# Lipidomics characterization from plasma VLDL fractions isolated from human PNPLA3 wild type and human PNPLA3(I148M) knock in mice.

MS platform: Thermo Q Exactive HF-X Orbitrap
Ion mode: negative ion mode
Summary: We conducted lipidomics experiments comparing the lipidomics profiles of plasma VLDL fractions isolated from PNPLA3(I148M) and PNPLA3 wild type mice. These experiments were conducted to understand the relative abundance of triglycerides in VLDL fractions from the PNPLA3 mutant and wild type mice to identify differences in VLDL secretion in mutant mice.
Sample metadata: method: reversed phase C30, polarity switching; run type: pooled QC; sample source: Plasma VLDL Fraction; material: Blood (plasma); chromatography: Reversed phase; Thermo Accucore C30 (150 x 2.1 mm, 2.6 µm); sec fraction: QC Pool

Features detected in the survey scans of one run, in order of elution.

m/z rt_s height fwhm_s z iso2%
666.855 1502 2.5e4 7 - -
229.916 1502 2.4e4 6 - -
258.901 1502 2.3e4 6 - -
618.878 1502 3.1e4 6 - -
216.981 1502 3.0e4 5 - -
289.024 1502 2.5e4 10 - -
632.894 1502 2.5e4 9 - -
330.899 1502 2.3e4 5 - -
424.928 1503 5.8e4 4 - -
328.904 1503 5.3e4 6 - -
468.897 1503 4.7e4 5 - -
626.875 1503 3.7e4 5 - -
492.916 1503 3.1e4 6 - -
355.158 1503 2.8e4 4 - -
383.190 1503 2.3e4 4 - -
202.030 1503 2.2e4 5 - -
336.942 1503 2.2e4 4 - -
490.900 1503 5.5e4 5 - -
331.000 1503 4.9e4 4 - -
558.888 1503 4.7e4 6 - -
398.988 1503 3.3e4 4 - -
261.813 1503 2.9e4 19 - -
694.863 1503 2.1e4 4 - -
202.928 1503 2.1e4 9 - -
422.912 1504 3.3e4 5 - -
390.892 1504 2.1e4 11 - -
254.917 1504 5.4e4 4 - -
220.965 1504 3.5e4 4 - -
354.925 1504 2.9e4 4 - -
322.904 1505 2.6e4 5 - -
248.900 1506 3.5e4 11 - -
217.072 1506 3.1e4 18 - -
225.058 1506 3.2e4 11 - -
259.813 1506 3.2e4 19 - -
222.791 1508 3.4e4 13 - -
210.969 1509 3.0e4 46 - -
220.793 1509 2.4e4 11 - -
224.790 1509 2.5e4 13 - -
217.000 1511 2.6e4 17 - -
218.996 1513 5.8e4 12 - -
334.937 1513 3.5e4 38 - -
220.959 1513 2.6e4 19 - -
358.844 1514 4.4e4 10 - -
361.965 1514 2.8e4 8 - -
222.955 1514 4.6e4 14 - -
279.871 1514 2.1e4 10 - -
371.915 1514 2.0e4 20 - -
220.992 1515 5.2e4 11 - -
354.900 1515 4.1e4 16 - -
323.910 1515 2.7e4 9 - -
226.943 1515 2.1e4 10 - -
372.911 1515 5.8e4 17 1 16
305.899 1515 5.3e4 8 - -
322.877 1515 4.5e4 7 - -
357.847 1515 3.3e4 8 - -
300.911 1515 3.2e4 11 - -
283.921 1515 3.1e4 8 - -
382.843 1515 2.7e4 7 - -
355.852 1515 2.7e4 13 - -
385.872 1515 2.5e4 5 - -
312.898 1515 2.4e4 13 - -
480.864 1515 2.3e4 8 - -
374.860 1515 5.4e4 9 - -
377.889 1515 4.6e4 9 1 -
377.855 1515 3.1e4 8 - -
476.872 1515 3.0e4 9 1 -
297.916 1515 2.4e4 10 - -
360.933 1515 2.1e4 5 - -
248.901 1516 4.4e4 5 - -
275.879 1516 2.7e4 9 - -
278.963 1516 4.9e4 10 - -
397.896 1516 4.8e4 10 - -
398.894 1516 4.8e4 10 - -
296.883 1516 4.7e4 9 - -
200.892 1516 4.4e4 12 - -
395.900 1516 4.2e4 9 - -
478.868 1516 4.1e4 8 1 -
285.916 1516 2.4e4 9 - -
457.862 1516 2.3e4 6 - -
296.892 1516 2.1e4 10 - -
432.878 1516 2.1e4 11 - -
244.953 1516 2.0e4 8 - -
214.922 1517 5.7e4 20 - -
436.821 1517 4.6e4 8 1 66
400.890 1517 3.4e4 8 - -
434.825 1517 2.7e4 8 1 -
250.117 1517 2.8e4 7 - -
459.858 1517 2.6e4 7 - -
247.837 1517 2.6e4 9 - -
359.969 1517 2.4e4 9 - -
256.922 1517 5.3e4 10 - -
396.899 1517 4.7e4 14 - -
300.874 1517 4.1e4 7 1 21
514.285 1517 4.0e4 37 - -
399.891 1517 3.7e4 7 - -
496.878 1517 3.3e4 9 - -
237.871 1517 3.0e4 15 - -
294.887 1517 2.6e4 10 - -
262.910 1517 2.0e4 7 - -
294.895 1517 5.6e4 13 - -
237.915 1517 4.8e4 11 - -
249.970 1517 4.7e4 12 - -
304.903 1517 4.2e4 8 - -
494.883 1517 3.3e4 11 - -
315.927 1518 5.0e4 13 - -
294.934 1518 3.4e4 14 - -
242.940 1518 3.4e4 12 - -
412.914 1518 3.2e4 18 - -
214.512 1518 2.5e4 5 - -
337.906 1518 2.5e4 9 - -
224.948 1518 3.4e4 13 - -
234.872 1518 2.6e4 17 - -
492.887 1518 2.5e4 10 1 -
393.904 1518 2.1e4 10 - -
243.953 1518 5.9e4 35 - -
216.918 1518 2.1e4 18 - -
272.893 1519 2.1e4 18 - -
352.905 1521 4.1e4 20 - -
249.049 1522 2.4e4 2 - -
272.883 1532 5.2e4 56 - -
288.947 1541 3.1e4 51 - -
313.931 1543 4.1e4 83 - -
248.961 1547 2.3e4 12 - -
248.985 1569 2.7e4 10 - -
248.900 1570 2.4e4 9 - -
248.988 1570 3.0e4 12 - -
249.970 1570 2.5e4 12 - -
249.046 1570 2.3e4 5 - -
248.961 1571 3.5e4 16 - -
248.958 1571 2.2e4 8 - -
249.042 1572 2.1e4 6 - -
248.968 1579 4.1e4 2 - -
248.898 1607 2.5e4 1 - -
250.116 1610 2.3e4 1 - -
247.838 1610 2.1e4 1 - -
248.961 1610 4.4e4 18 - -
248.958 1611 3.1e4 17 - -
249.045 1611 3.2e4 9 - -
250.117 1614 2.4e4 2 - -
247.838 1614 2.3e4 2 - -
249.970 1614 3.6e4 17 - -
248.988 1615 4.2e4 17 - -
249.046 1616 3.0e4 12 - -
248.905 1616 2.3e4 4 - -
248.898 1618 2.0e4 4 - -
248.901 1619 2.3e4 3 - -
248.961 1635 2.1e4 6 - -
249.048 1662 2.5e4 3 - -
248.897 1662 2.3e4 3 - -
248.961 1662 4.8e4 22 - -
249.042 1662 2.2e4 2 - -
248.901 1665 3.4e4 8 - -
249.970 1668 3.8e4 21 - -
250.116 1669 3.0e4 2 - -
247.837 1669 2.8e4 3 - -
249.047 1671 3.4e4 2 - -
249.041 1671 2.0e4 5 - -
249.045 1673 2.9e4 5 - -
248.961 1697 2.6e4 18 - -
248.901 1728 2.2e4 8 - -
248.985 1729 3.0e4 7 - -
248.958 1729 2.1e4 7 - -
248.961 1730 3.0e4 13 - -
